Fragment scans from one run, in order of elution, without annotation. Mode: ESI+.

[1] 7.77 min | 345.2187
345.2200 100
233.0941 27
120.9678 26
306.0943 6
316.9420 6
151.0941 6
251.1014 5
82.0347 4
247.0888 4
322.9374 4
81.0314 4
254.9869 4
264.9338 4
243.1721 4
149.0210 3
212.9059 3
234.1057 3
343.2148 3

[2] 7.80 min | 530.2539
189.0559 100
485.1988 86
203.0725 29
486.2049 18
283.1319 16
363.0854 10
190.0578 9
309.1562 9
426.8287 9
530.2614 9
243.0967 7
255.1031 7
391.1162 7
357.0320 6
370.8872 6
131.0456 6
269.1182 6
484.9199 6

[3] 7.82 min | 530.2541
485.1972 100
189.0564 82
486.2033 36
203.0726 34
301.1396 31
159.0443 28
229.0886 28
217.0867 26
487.2025 21
391.0977 20
474.5639 16
461.0160 16
230.9302 15
467.9354 14
384.8891 12
482.0030 12
190.0324 12
372.1999 12

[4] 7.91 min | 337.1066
337.1051 100
312.9336 17
294.9067 9
306.2792 9
175.0386 8
258.9025 8
296.6875 8
329.0679 8
335.2283 8
300.9045 8
237.1094 7
333.6791 7
200.1642 6
316.9898 6
98.9831 5
128.9646 5
229.0844 5
249.1704 5

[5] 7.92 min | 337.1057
337.1037 100
244.2972 17
203.0681 16
284.9421 13
156.9388 12
256.9525 12
278.9007 12
229.0863 11
304.9102 11
308.9051 11
311.9423 11
321.0644 11
312.8978 11
317.9500 11
292.0535 9
333.0799 9
230.9407 8
237.0814 8

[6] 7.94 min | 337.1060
337.1069 100
294.9303 12
309.0957 12
314.9218 11
247.0184 11
315.1081 11
156.8922 8
242.0044 8
98.9847 8
288.2234 7
203.1813 7
216.0763 7
301.2539 7
213.8848 7
249.9011 7
325.1052 6
335.0833 6
163.1510 6

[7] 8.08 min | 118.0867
118.0869 100
115.5068 10

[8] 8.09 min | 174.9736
174.9737 100
96.9969 20
156.1622 19
161.0339 19
92.9034 12
148.9844 12
163.9847 12
162.0042 9
143.9984 8

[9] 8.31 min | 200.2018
200.2031 100
158.9801 12
185.0474 12
194.9925 10
187.8471 10
176.1073 9
176.9715 9
167.2059 9
84.0828 8
189.1072 7
158.0308 7
182.0746 7
139.0398 6
155.0881 6
118.9661 6
167.0250 5
188.9774 5
154.9423 5

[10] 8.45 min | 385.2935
385.2926 100
379.0646 11
261.9175 10
345.2480 10
359.8721 10
333.2531 9
341.8637 9
362.1941 9
333.8497 8
269.8969 8
298.9431 8
322.9809 8
319.9858 8
368.2743 7
176.0502 7
343.3712 7
346.8907 7
332.9087 7

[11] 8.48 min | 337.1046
337.1075 100
87.9913 16
243.0365 11
185.9859 10
299.9010 9
324.9089 9
149.0744 9
290.0823 8
131.0024 8
135.1207 8
306.8783 8
330.9180 8
297.9066 7
317.9569 7
257.0994 7
285.9077 7
241.0799 6
229.0800 6

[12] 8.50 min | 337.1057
337.1068 100
329.8653 15
335.1626 14
312.9273 13
294.8619 12
308.9114 12
171.0792 11
95.0871 11
268.1257 11
269.9163 11
82.9455 10
281.8324 10
171.1199 10
309.8834 10
268.9598 10
135.1152 9
306.9061 9
321.0612 8

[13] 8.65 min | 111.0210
97.0290 100
97.0090 94
96.0083 87
109.0219 73
87.0028 52
88.0022 43
77.9985 39
86.9782 38
111.0201 36
98.0083 30
105.0140 29

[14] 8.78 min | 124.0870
124.0842 100
120.9837 22
84.9548 7

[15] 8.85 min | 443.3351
443.3353 100
403.1919 17
404.1851 12
384.2516 7
420.8664 6
415.0280 5
382.3537 5
393.2303 5
315.2844 5
332.8982 5
184.0935 5
343.3057 5
331.3584 4
366.8754 4
342.3662 4
246.2326 4
327.9033 4
355.6850 4

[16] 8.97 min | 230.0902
230.0915 100
175.0406 96
214.0650 37
211.0732 31
168.0565 22
185.0652 22
213.0572 22
159.0441 21
176.0448 19
187.0404 17
131.0477 17
201.0562 17
129.0701 16
200.0459 16
159.0939 14
136.0136 13
138.0792 13
208.0743 12

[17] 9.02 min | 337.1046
337.1043 100
316.6697 15
306.0983 11
243.2138 9
307.9030 9
298.9714 8
330.9298 8
323.9781 7
259.1001 7
309.9051 7
262.8716 6
288.9867 6
335.2009 6
324.1169 5
293.9401 4

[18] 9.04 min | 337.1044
337.1067 100
221.1574 11
241.1077 8
285.8983 8
314.0865 8
235.1088 8
234.1331 7
208.9754 7
311.9118 7
282.8653 6
324.0948 6
123.1178 6
290.8379 6
296.0810 6
290.8817 6
229.0841 5
294.1741 4
241.0466 3

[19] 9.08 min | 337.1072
337.1077 100
308.8928 18
240.9337 13
299.9148 13
329.9456 12
177.1629 12
315.1047 12
309.8950 11
274.8972 10
302.8850 9
194.9108 8
231.0913 8
314.8861 8
130.9964 7
153.0517 7
284.9274 7
256.9079 7
237.1618 6

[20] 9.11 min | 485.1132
485.1165 100
301.0600 13
428.8770 11
259.1003 11
193.9452 9
445.1453 9
292.8983 8
203.0356 8
330.1646 7
335.8332 7
451.2343 7
379.8325 6
320.8798 6
424.6820 6
442.8520 6
482.8068 6
459.8297 6
163.0036 6

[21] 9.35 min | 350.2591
350.2580 100
313.2719 38
239.2361 29
332.2851 19
287.1305 16
307.1834 16
348.1634 13
145.0366 12
235.9009 10
240.2071 10
259.0879 10
239.1200 10
262.9113 10
301.2105 10
331.2148 10
348.0994 10
75.0470 9
347.9169 9

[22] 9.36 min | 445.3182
241.2170 100
242.2197 22
427.3175 17
169.0929 8
183.1703 6
129.0535 6
245.1402 6
428.3084 6
385.1610 5
412.9326 4
201.0693 4
331.2053 4
339.3934 4

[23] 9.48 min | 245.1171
245.1140 100
212.1475 27
189.0563 16
75.0296 13
201.0702 12
174.9942 11
221.9422 11
233.0939 11
145.0641 10
182.9121 10
219.0753 10
221.1538 10
231.0859 10
236.0156 9
188.0742 9
210.9313 8
224.9089 8
132.0494 8

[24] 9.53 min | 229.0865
229.0864 100
175.0417 17
213.0551 8
187.0373 5
159.0438 5
201.0607 5
170.0706 3
208.0602 3
214.0695 3
212.0739 3
204.9680 3
143.0480 2
147.0410 2
181.0096 2
211.0730 2
157.0521 2
182.9254 2
84.0814 2

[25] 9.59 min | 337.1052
337.1082 100
321.8975 10
202.0541 9
213.2205 9
300.1316 9
326.9213 9
163.1459 9
292.9314 8
248.9397 8
272.2977 7
299.9044 7
310.8670 7
284.8594 7
276.8844 6
315.9019 6
220.9169 6
319.2087 6
327.1143 5

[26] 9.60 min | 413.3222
413.3257 100
363.3192 11
388.8867 9
359.7894 8
348.8601 8
374.1514 8
246.2130 7
221.1518 7
331.9166 6
275.0101 6
387.8797 5
143.9738 5
285.0742 5
295.2512 5
290.8983 5
296.9458 5
328.9262 5
392.8955 5

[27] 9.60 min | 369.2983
369.3033 100
347.0091 12
170.9587 11
356.0519 8
230.0866 7
195.0475 7
140.0336 6
242.0483 6
298.9308 6
355.3617 6
270.9269 6
312.1310 6
294.8845 6
308.8981 6
352.9784 6
348.8452 5
308.1803 5
325.0541 5

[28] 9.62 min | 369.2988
369.2994 100
311.3015 7
344.9056 7
338.8768 7
343.8813 7
327.1642 6
231.0533 5
309.9058 5
226.9052 4
330.8778 4
251.0734 3
340.9363 3
310.9004 3

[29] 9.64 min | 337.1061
337.1077 100
303.8804 19
329.8932 18
299.9145 15
304.1426 13
317.1606 11
329.9713 11
335.2056 11
332.8497 11
137.0028 10
183.2164 10
319.3118 10
214.8757 10
237.0454 10
326.9261 10
295.9157 9
262.1293 8
308.9093 8

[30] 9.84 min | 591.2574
591.2604 100
487.2479 19
532.2439 13
533.2567 11
460.2335 10
461.2264 7
431.1879 7
305.9450 6
473.2459 6
431.2260 6
534.2507 6
380.0963 6
551.5360 6
475.2377 6
475.2063 5
273.1136 5
506.8641 5
531.2191 5

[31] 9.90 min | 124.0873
124.0866 100
84.9623 15

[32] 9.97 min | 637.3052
637.3081 100
581.2443 69
337.0257 29
525.1839 24
393.0903 17
147.1184 15
582.2507 10
614.4758 6
300.8408 6
546.3434 6
129.8396 5
425.8046 5
394.0898 5
427.8417 5
488.8253 5
208.0869 4
522.9835 4
239.0469 4

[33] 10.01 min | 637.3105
581.2468 100
582.2399 63
337.0235 50
525.1771 48
396.9559 45
242.2169 41
607.9536 40
611.7300 37
393.0915 34
510.0221 34
413.0753 33
459.8150 33
595.9197 32
185.1696 30
565.0082 30
594.9474 30
616.0125 29
216.0217 28

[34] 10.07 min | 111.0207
97.0083 100
88.0032 40
109.0191 26
97.0292 15
101.0107 14
106.0162 11
96.0015 9
100.0149 8
97.9961 8
107.0126 8

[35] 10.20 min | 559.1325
559.1323 100
299.0669 8
484.0345 7
526.5445 7
362.0220 6
366.7744 6
448.3831 6
373.1053 5
291.8931 5
391.2972 5
509.1064 5
286.0073 5
337.8702 5
533.2255 5
301.0605 5
371.1130 5
405.1420 5
416.8122 5

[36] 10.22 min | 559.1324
559.1293 100
515.1991 21
378.2821 17
402.9885 13
311.9154 12
322.1870 12
516.1968 12
396.8848 11
156.9926 11
439.8249 11
547.3628 10
369.9838 10
372.7029 9
522.8799 9
538.3765 9
266.9530 9
507.4940 9
482.7902 9

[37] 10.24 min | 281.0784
210.9190 100
281.0745 98
233.9371 62
192.9084 56
90.9798 55
132.1463 52
226.1982 50
237.0781 48
252.9132 48
211.9152 41
222.1942 38
215.9226 36
251.9544 36
228.9280 34
181.1432 30
192.8852 28
273.0018 28
197.9193 27

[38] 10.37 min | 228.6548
175.0391 100
173.0621 53
187.0387 50
214.0632 36
173.1008 22
128.0611 22
211.0743 22
189.0538 21
201.0673 21
184.0796 20
158.0792 19
217.1061 17
213.0640 16
131.0028 16
191.9954 15
109.1027 14
185.0662 14
159.0470 14

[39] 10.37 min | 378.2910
378.2909 100
359.2476 30
359.3156 11
223.0519 10
341.3006 9
245.1609 7
341.2299 7
342.3187 6
85.1006 6
149.0099 5
121.0352 4
332.0907 4
360.2541 4
193.0784 4
95.0815 3
267.2729 3
315.0596 3
342.2389 3

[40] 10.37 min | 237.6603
226.1529 100
217.1513 85
149.0117 52
208.1398 31
181.1303 14
131.0045 12
231.9326 11
205.9717 11
81.0686 11
221.9719 10
225.0631 10
234.9428 9
185.0261 8
197.9851 8
149.0627 8
155.0255 8
123.1185 7
226.9468 7

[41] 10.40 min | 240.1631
226.1505 100
149.0132 76
217.1491 75
167.0214 42
131.0042 29
208.1429 26
228.8738 15
83.0833 14
100.9934 14
95.0870 10
229.1446 7
119.0022 6
142.1130 6
219.1405 5
213.2537 5
169.0161 5
190.0358 5
134.9925 5

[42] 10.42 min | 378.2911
378.2905 100
341.3068 30
359.2477 22
341.2407 15
149.0149 12
267.2739 12
223.0519 9
112.0281 9
359.3170 8
121.0329 7
245.1605 6
360.2491 5
342.2436 5
332.7684 4
131.0013 4
167.0180 4
360.3239 3
81.0678 3

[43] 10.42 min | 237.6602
226.1506 100
217.1429 27
167.0217 27
226.1212 17
149.0114 16
131.0023 14
189.0420 11
121.0984 10
95.0860 9
81.0693 8
210.9261 8
200.9101 7
109.0984 7
192.9104 6

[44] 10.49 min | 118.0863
118.0871 100
78.5211 10

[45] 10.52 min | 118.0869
118.0874 100
75.0526 8

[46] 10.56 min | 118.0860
118.0865 100
106.0215 8

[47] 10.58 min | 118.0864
118.0862 100
76.9334 17

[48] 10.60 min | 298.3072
256.2644 100
298.3062 21
257.2643 17

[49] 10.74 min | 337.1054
337.1081 100
289.8657 15
182.2040 14
228.0886 14
313.8705 12
320.3064 11
258.8804 10
174.9868 10
163.0442 9
235.2374 9
294.9163 9
169.8775 8
262.8195 8
290.8907 8
193.0549 8
271.8581 8
335.2191 8
288.8557 8

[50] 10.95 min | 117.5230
89.0597 100

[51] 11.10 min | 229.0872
229.0883 100
214.0672 14
187.0407 13
175.0398 10
213.0623 8
163.9667 7
131.0505 6
201.0534 6
200.0477 5
139.9879 4
185.0578 3
195.8034 3
121.9725 3
185.0955 3
213.1241 3
223.9357 3
189.0534 2
155.0171 2

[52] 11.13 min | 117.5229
86.9492 100

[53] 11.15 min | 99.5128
98.0072 100
97.0065 55
88.0039 43
97.0278 43

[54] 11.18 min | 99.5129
99.5159 100
74.9362 41
97.0059 34
88.0183 13

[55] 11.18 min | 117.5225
104.9419 100
110.9611 83
94.9416 59
75.9376 48

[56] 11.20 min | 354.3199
354.3147 100
331.3008 50
322.3679 14
147.0815 13
115.9652 10
111.1156 9
271.0173 9
214.0566 8
236.9857 8
301.2487 8
117.0727 7
143.0866 7
313.2857 7
99.0658 7
158.9620 7
332.2710 7
95.0079 7
152.1367 7

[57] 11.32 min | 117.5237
98.9618 100

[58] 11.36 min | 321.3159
321.3204 100
165.1615 16
111.1208 15
319.1561 14
81.0676 11
96.9730 11
99.0815 10
137.1355 10
123.1181 10
93.0681 9
97.1000 9
305.3201 9
95.0862 8
255.8796 8
203.9205 7
237.2203 7
303.2892 6
286.1735 6

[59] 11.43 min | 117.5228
94.9418 100

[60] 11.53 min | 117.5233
94.9361 100
92.9479 67

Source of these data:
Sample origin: Citrus sinensis
Acquired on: maXis 4G
Preparation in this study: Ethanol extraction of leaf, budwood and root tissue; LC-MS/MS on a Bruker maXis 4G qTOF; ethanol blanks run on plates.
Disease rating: 3
Material: Budwood
Setting: orchard grove
Extract: ethanol
Genotype: rootstock Swingle
Strain: Hamlin scion
Data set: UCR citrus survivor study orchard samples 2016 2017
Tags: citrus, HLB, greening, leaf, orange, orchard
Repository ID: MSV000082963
